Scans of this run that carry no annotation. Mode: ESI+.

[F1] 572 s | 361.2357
361.235 100.00
343.224 21.90
359.161 19.01
117.068 15.70
137.064 14.05
141.058 14.05
134.103 12.81
111.121 12.40
359.194 12.40
342.179 11.98
253.179 11.57
343.277 11.57
263.207 11.16
189.102 10.74
255.232 10.74
318.204 10.74
221.036 9.92
277.822 9.50

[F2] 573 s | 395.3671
395.370 100.00
145.099 23.47
191.109 21.64
123.114 21.34
133.099 17.08
83.085 13.42
175.120 12.81
120.087 11.28
300.024 11.28
352.752 10.97
393.226 10.67
275.275 10.36
118.918 10.06
276.866 10.06
303.168 10.06
201.117 9.45
239.991 9.45
245.157 9.15

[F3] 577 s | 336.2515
336.253 100.00
224.130 36.45
195.086 8.53
283.170 8.53
225.128 8.20
121.102 7.86
286.710 7.03
131.083 5.35
272.129 4.85
254.130 3.85
169.056 3.68
188.925 3.68
206.196 3.68
226.979 3.68
113.002 3.51
161.099 3.51
331.214 3.51
277.115 3.34

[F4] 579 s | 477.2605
477.259 100.00
415.360 28.27
137.060 23.97
177.092 7.25
416.363 6.18
419.356 5.51
123.047 3.83
163.077 3.63
474.303 3.22
345.275 3.16
246.144 3.02
317.243 3.02
459.346 3.02
307.228 2.96
139.073 2.62
173.093 2.48
341.261 2.28
130.050 2.15

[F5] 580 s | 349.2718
349.271 100.00
347.246 23.55
169.062 10.31
313.278 10.05
347.362 9.52
85.062 9.00
184.078 9.00
338.759 8.73
165.123 8.20
331.289 7.93
105.069 7.67
117.071 7.67
179.110 7.67
228.976 7.67
332.274 7.67
124.122 7.41
182.977 7.41
251.077 7.41

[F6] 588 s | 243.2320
243.234 100.00
103.078 26.61
85.089 24.77
173.149 22.94
157.125 15.60
153.013 15.14
156.138 15.14
186.066 14.22
205.192 11.93
121.101 10.09
225.106 9.63
191.989 9.17
214.983 8.26
185.997 7.80

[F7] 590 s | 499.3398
499.340 100.00
372.216 3.89
497.355 3.65
155.010 2.60
484.309 2.24
479.403 1.37
373.221 1.33
242.129 1.29
98.986 1.03
480.833 0.91
496.415 0.91
392.999 0.84
358.249 0.74
184.074 0.72
493.052 0.68
123.042 0.66
482.334 0.66
137.118 0.65

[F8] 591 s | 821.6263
379.282 100.00
380.285 19.41
465.333 17.41
466.336 3.74

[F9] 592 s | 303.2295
303.227 100.00
125.082 7.06
121.100 6.64
139.074 5.81
97.088 5.19
230.245 4.98
149.129 4.77
265.247 4.77
147.114 4.57
165.089 4.57
95.086 4.15
168.094 4.15
124.089 3.94
261.114 3.94
287.147 3.74
213.159 3.32
274.051 2.28

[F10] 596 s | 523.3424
142.025 100.00
523.340 21.15
155.010 20.92
384.372 13.10
177.097 11.96
143.003 8.73
506.818 8.73
254.118 8.28
407.109 8.28
498.510 8.04
407.196 7.59
520.349 7.59
348.079 7.35
90.055 7.13
277.149 6.67
98.981 6.44
181.080 6.21
521.290 6.21

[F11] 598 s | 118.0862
118.085 100.00
76.934 6.70

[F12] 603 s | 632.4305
216.063 100.00
217.068 6.35
632.433 5.45
137.059 4.77
198.047 4.01
268.997 3.78
557.232 3.33
161.099 2.72
299.060 2.72
296.306 2.65
612.489 2.65
629.403 2.65
199.080 2.57
331.198 2.50
283.208 2.42
611.443 2.35
136.117 2.27
276.103 2.27

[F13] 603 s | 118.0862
118.086 100.00
94.945 4.20

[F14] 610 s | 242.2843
242.282 100.00
235.035 16.35
174.899 7.98
201.072 7.23
76.931 6.84
187.998 6.84
200.971 6.84
190.981 6.46
230.247 6.08

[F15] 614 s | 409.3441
409.346 100.00
133.101 25.00
203.182 21.46
161.133 18.43
147.117 17.68
229.195 16.92
217.193 16.66
177.133 16.42
175.150 15.66
187.150 15.66
231.177 15.66
159.120 14.65
109.099 14.14
145.100 14.14
205.156 14.14
95.083 12.88
259.243 12.88
213.160 12.37

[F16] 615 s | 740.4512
185.027 100.00
740.455 65.09
465.343 57.52
737.496 20.89
153.052 18.84
738.544 17.81
177.034 16.44
173.096 14.04
736.527 13.70
315.284 11.99
428.355 11.99
737.655 11.65
229.154 11.30
254.974 11.30
295.137 11.30
251.155 10.27
292.110 9.93
414.386 9.93

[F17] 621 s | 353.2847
351.286 100.00
353.288 44.51
351.250 8.67
111.119 7.04
331.303 7.04
159.009 6.87
131.090 6.22
351.330 5.56
134.028 5.40
163.986 5.40
351.142 5.40
145.102 5.24
143.959 4.75
231.032 4.75
349.177 4.58
75.025 4.42
204.126 4.42
139.115 4.25

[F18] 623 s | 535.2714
535.270 100.00
533.254 22.81
142.026 15.19
447.213 11.11
435.253 7.42
397.383 5.27
463.282 5.27
507.272 4.98
406.213 4.69
448.246 4.48
419.222 4.44
447.254 4.44
420.231 3.86
448.229 3.86
433.236 3.61
433.199 3.57
434.244 3.57
147.117 3.32

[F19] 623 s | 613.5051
279.229 100.00
315.251 73.49
297.243 59.42
610.343 54.20
595.493 49.80
81.070 33.74
299.253 33.74
316.257 26.90
121.098 25.71
611.298 23.29
300.265 22.49
611.329 21.69
261.222 20.48
217.201 18.87
427.279 16.06
109.096 15.26
445.315 14.45
223.169 14.05

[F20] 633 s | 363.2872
363.287 100.00
209.124 2.41
361.323 2.15
192.996 2.09
250.082 1.96
305.241 1.84
237.056 1.77
361.186 1.65
277.134 1.58
361.165 1.46
199.136 1.39
319.267 1.39
343.211 1.39
211.048 1.33
227.097 1.33
361.140 1.20
361.234 1.20
325.183 1.14

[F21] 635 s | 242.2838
242.281 100.00
99.118 7.75

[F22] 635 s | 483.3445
481.366 100.00
481.265 33.67
135.121 20.92
480.436 20.40
311.188 17.86
480.350 17.86
224.152 17.34
443.357 17.34
149.110 16.83
222.096 16.83
368.036 16.83
403.364 15.31
213.103 14.29
237.098 14.29
95.047 13.77
480.400 13.77
317.194 13.26
339.291 13.26

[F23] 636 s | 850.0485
807.998 100.00
850.046 49.12
675.974 13.62
563.970 10.00
809.003 9.13
635.963 7.24
184.073 6.52
847.600 6.09
177.057 5.94
245.907 5.80
543.959 5.36
807.836 5.36
481.417 5.22
230.926 5.07
284.997 5.07
89.061 4.93
350.277 4.64
472.939 4.64

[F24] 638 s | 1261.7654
366.139 100.00
204.086 37.79
186.077 23.28
367.144 13.68
1261.765 11.74
572.526 4.74
126.055 2.98
368.148 2.84
168.065 2.73
205.090 2.56
138.053 2.52
187.078 2.40
554.508 2.09
144.065 2.05

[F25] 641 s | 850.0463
807.998 100.00
850.043 57.42
245.938 9.45
808.065 7.79
809.000 7.50
455.309 6.74
847.575 5.85
137.100 5.25
173.130 5.25
187.144 5.10
397.175 4.95
444.805 4.95
711.678 4.95
808.431 4.95
409.955 4.80
672.451 4.65
337.949 4.50
515.834 4.50

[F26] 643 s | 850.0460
807.999 100.00
850.053 57.62
809.003 16.47
563.962 7.35
543.954 6.15
693.987 5.93
359.953 5.82
655.977 5.82
675.996 5.60
87.042 4.83
236.963 4.72
245.943 4.72
273.047 4.50
583.980 4.50
846.570 4.39
527.501 4.28
611.357 4.17
847.557 4.17

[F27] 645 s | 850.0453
808.001 100.00
850.054 33.23
809.007 25.85
675.978 18.31
846.581 10.93
848.509 9.89
319.932 8.42
847.517 7.98
846.526 6.94
299.923 6.50
421.279 6.50
526.479 6.35
520.264 6.05
358.898 5.91
583.974 5.76
846.120 5.61
827.553 5.32
474.244 5.17

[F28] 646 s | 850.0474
808.003 100.00
850.048 35.38
675.973 11.21
808.992 9.61
655.976 8.95
184.069 7.61
528.488 6.27
635.976 5.87
846.598 5.87
563.968 5.47
847.686 5.34
848.527 5.21
711.500 5.07
847.544 5.07
808.206 4.94
339.944 4.81
433.313 4.81
501.001 4.81

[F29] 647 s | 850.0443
808.004 100.00
850.044 61.96
809.011 30.35
675.985 20.65
597.403 9.87
543.969 9.33
453.208 7.86
655.967 7.50
563.939 7.13
847.429 7.13
694.000 6.95
846.566 6.95
217.097 6.22
572.325 6.22
619.029 6.22
796.074 6.22
452.359 5.85
810.017 5.85

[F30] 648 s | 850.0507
808.000 100.00
850.041 41.48
809.005 13.68
675.980 11.54
847.452 5.21
655.971 4.90
676.954 4.50
123.039 4.09
230.929 3.78
431.943 3.68
807.808 3.68
471.967 3.57
246.923 3.47
517.434 3.47
679.264 3.47
195.004 3.37
137.058 3.27
260.831 3.27

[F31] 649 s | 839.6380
431.314 100.00
432.317 26.42
839.641 13.32
409.328 4.63
433.318 3.21
410.336 3.11

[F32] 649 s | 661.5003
661.502 100.00
337.233 73.05
347.255 13.60
338.238 13.35
431.314 6.86
348.254 5.65
658.465 4.74
95.089 3.88
524.498 2.55
181.131 2.43
659.511 2.43
357.133 2.37
269.268 2.31
251.127 2.19
339.245 2.13
201.043 2.06
647.470 2.06
193.162 1.94

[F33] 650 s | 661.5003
661.502 100.00
337.235 92.29
347.252 14.79
338.238 11.93
659.465 4.70
524.504 4.64
262.227 4.43
658.468 3.96
658.500 3.68
251.129 3.55
210.121 3.13
339.245 3.00
279.231 2.66
659.338 2.52
193.032 2.45
439.210 2.32
262.175 2.25
263.241 2.18

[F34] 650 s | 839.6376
431.311 100.00
432.314 20.64
839.638 13.32
409.329 5.90
410.338 3.82
411.338 2.50
433.323 2.14

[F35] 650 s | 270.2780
270.281 100.00
107.085 13.68
211.214 12.05
192.008 9.12
85.101 8.80
222.921 8.80
150.046 8.47
243.088 7.82
165.984 6.51
165.089 6.19

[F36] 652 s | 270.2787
270.281 100.00
95.085 15.38
123.117 10.99
155.015 10.25
268.285 10.25
85.101 8.79
119.081 8.79
151.938 7.32

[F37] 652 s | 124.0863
124.088 100.00
116.972 11.11

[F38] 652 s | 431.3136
151.076 100.00
431.310 78.03
417.257 50.44
123.043 49.56
231.149 49.15
375.206 33.62
429.378 31.47
188.108 25.85
216.130 22.41
408.890 17.24
255.213 15.52
202.122 14.22
387.457 14.22
416.259 14.22
97.103 13.79
429.288 13.79
429.323 13.37
145.125 12.93

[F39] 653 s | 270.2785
270.277 100.00
214.969 8.60
152.077 7.64
161.013 7.64
205.145 7.64
155.056 7.01
202.897 7.01
85.029 5.73
238.958 4.14
234.974 3.82

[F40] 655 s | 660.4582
216.063 100.00
524.506 35.52
660.450 15.56
657.480 15.01
198.056 14.83
312.290 13.73
137.059 12.45
658.481 11.35
217.067 10.80
252.271 10.44
506.496 9.70
294.272 9.16
337.223 8.79
657.216 7.69
370.052 7.14
355.742 6.96
295.293 6.77
383.377 6.77

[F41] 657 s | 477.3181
177.055 100.00
137.059 23.28
145.026 16.17
389.336 5.14
153.004 4.81
117.035 4.48
88.110 4.04
121.099 4.04
188.157 4.04
158.992 3.93
265.168 3.93
358.285 3.72
251.055 3.28
302.105 3.17
390.345 3.17
101.073 3.06
125.132 3.06
138.063 3.06

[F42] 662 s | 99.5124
99.511 100.00
97.009 68.31
96.004 50.00
88.005 46.66

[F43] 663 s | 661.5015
661.500 100.00
524.506 71.92
525.510 13.92
337.237 10.35
312.283 9.48
659.402 6.90
659.483 6.90
506.494 6.65
658.478 6.28
327.307 5.91
308.292 5.79
522.373 5.79
658.932 5.79
170.926 5.42
339.304 5.05
294.240 4.68
313.310 4.68
659.862 4.43

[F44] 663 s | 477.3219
177.057 100.00
145.027 13.34
178.058 12.98
475.294 9.69
155.071 8.59
474.321 8.41
345.169 7.86
457.812 7.68
403.328 7.50
137.058 7.31
417.372 7.13
146.035 6.76
245.165 6.40
228.903 6.22
457.285 6.22
119.084 5.85
444.328 5.85
461.365 5.85

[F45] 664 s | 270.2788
270.282 100.00
83.083 17.74
111.116 13.22
149.936 10.32
226.242 10.32
125.133 9.36
128.157 9.36
127.145 8.71
265.152 8.71
237.152 8.39
217.106 7.42
240.232 7.42
97.100 6.45
156.073 6.13
254.217 6.13

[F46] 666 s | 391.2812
391.279 100.00
289.014 10.37
261.103 9.70
241.150 9.36
137.060 8.03
389.231 7.69
157.100 7.36
187.989 7.36
323.133 7.36
329.193 7.36
389.431 7.36
167.036 7.03
226.224 7.03
239.053 6.69
161.095 6.35
308.153 6.35
389.333 6.35
387.059 6.02

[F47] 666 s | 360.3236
360.326 100.00
105.074 19.45
122.099 19.18
85.103 6.92
123.099 5.99
109.102 5.19
283.293 4.53
123.119 4.13
147.119 4.13
140.150 3.99
229.193 3.99
341.302 3.59
267.268 3.33
139.074 3.20
199.029 3.06
182.195 2.80
279.978 2.80
301.155 2.80

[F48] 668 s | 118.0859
118.085 100.00
91.045 6.18

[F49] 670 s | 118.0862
118.086 100.00
116.970 45.00
117.963 15.38
117.804 5.38

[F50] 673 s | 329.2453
329.240 100.00
327.345 20.81
311.175 10.56
265.091 10.25
116.973 8.70
186.153 8.70
253.896 8.70
271.144 8.39
154.066 7.76
283.300 7.45
240.873 7.14
123.078 6.83
98.983 6.52
135.042 6.52
327.094 6.52
327.219 4.97
292.102 4.35

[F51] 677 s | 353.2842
353.284 100.00
351.156 14.40
331.681 11.73
137.102 10.67
230.141 9.60
335.211 9.60
234.991 9.06
94.040 8.53
261.157 8.53
96.992 7.46
245.230 7.46
293.129 7.20
209.083 6.93
197.173 6.67
213.109 6.67
333.290 6.40
149.073 6.13
169.044 6.13

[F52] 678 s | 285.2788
285.276 100.00
281.906 17.41
89.061 15.19
184.992 13.33
130.078 12.96
83.085 11.85
121.098 10.00
283.208 9.26
128.115 8.89
191.874 8.15
251.911 8.15
228.884 7.41
239.134 7.41
241.253 7.41
204.078 6.67
248.138 6.67
103.071 5.93
220.860 4.82

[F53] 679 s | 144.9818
121.965 100.00
144.980 67.04
131.959 7.64
123.974 2.42

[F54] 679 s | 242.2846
242.286 100.00
173.101 9.47
99.112 5.03

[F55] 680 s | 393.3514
393.351 100.00
83.086 67.19
139.147 37.16
347.251 33.20
147.115 23.72
119.080 21.34
193.120 20.95
245.172 20.15
253.195 20.15
229.198 19.37
157.096 18.97
158.105 16.60
123.116 15.81
254.196 14.62
331.205 14.62
309.259 14.23
267.129 13.83
375.268 13.83

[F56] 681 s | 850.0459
808.002 100.00
850.051 46.53
809.015 18.30
675.988 7.93
451.952 6.81
563.960 6.51
247.932 5.49
299.922 5.39
695.989 5.08
597.591 4.68
320.925 4.57
359.950 4.27
245.940 4.06
846.551 3.76
177.122 3.66
847.380 3.56
357.962 3.35
394.278 3.35

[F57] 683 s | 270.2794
270.281 100.00
149.028 12.19
195.140 11.79
106.089 11.38
144.061 9.35
253.053 8.13
181.970 7.72
229.097 7.72

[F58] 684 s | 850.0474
808.000 100.00
850.055 18.65
675.982 16.98
809.009 12.62
245.937 9.92
563.967 5.16
451.960 4.76
348.975 4.44
246.923 4.05
227.927 2.86
694.003 2.78
695.973 2.78
848.075 2.78
271.122 2.70
256.198 2.62
794.088 2.62
501.010 2.46
221.141 2.38

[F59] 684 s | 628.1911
299.062 100.00
371.102 66.65
355.069 64.21
223.062 55.18
225.043 43.73
445.119 31.81
285.012 30.88
297.087 27.69
359.027 26.00
281.052 20.80
300.059 19.73
356.075 19.12
372.103 19.12
373.102 17.58
286.010 17.13
266.999 16.05
283.028 15.44
224.065 14.22

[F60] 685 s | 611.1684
355.073 100.00
609.335 99.32
184.074 69.78
371.103 65.77
608.470 64.75
285.011 44.29
299.065 41.60
609.466 34.89
223.066 25.51
445.122 25.51
609.290 24.16
167.059 22.49
335.256 22.14
356.066 21.47
225.040 20.13
595.478 19.80
608.298 19.46
266.994 18.79

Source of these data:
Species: Mus musculus
Mass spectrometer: maXis
Preparation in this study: Tissue and fecal extracts in solvent, with extraction solvent blanks, pooled QC and dilution series; LC-MS on a maXis QTOF.
Study: CalTech murine model autism study
Tags: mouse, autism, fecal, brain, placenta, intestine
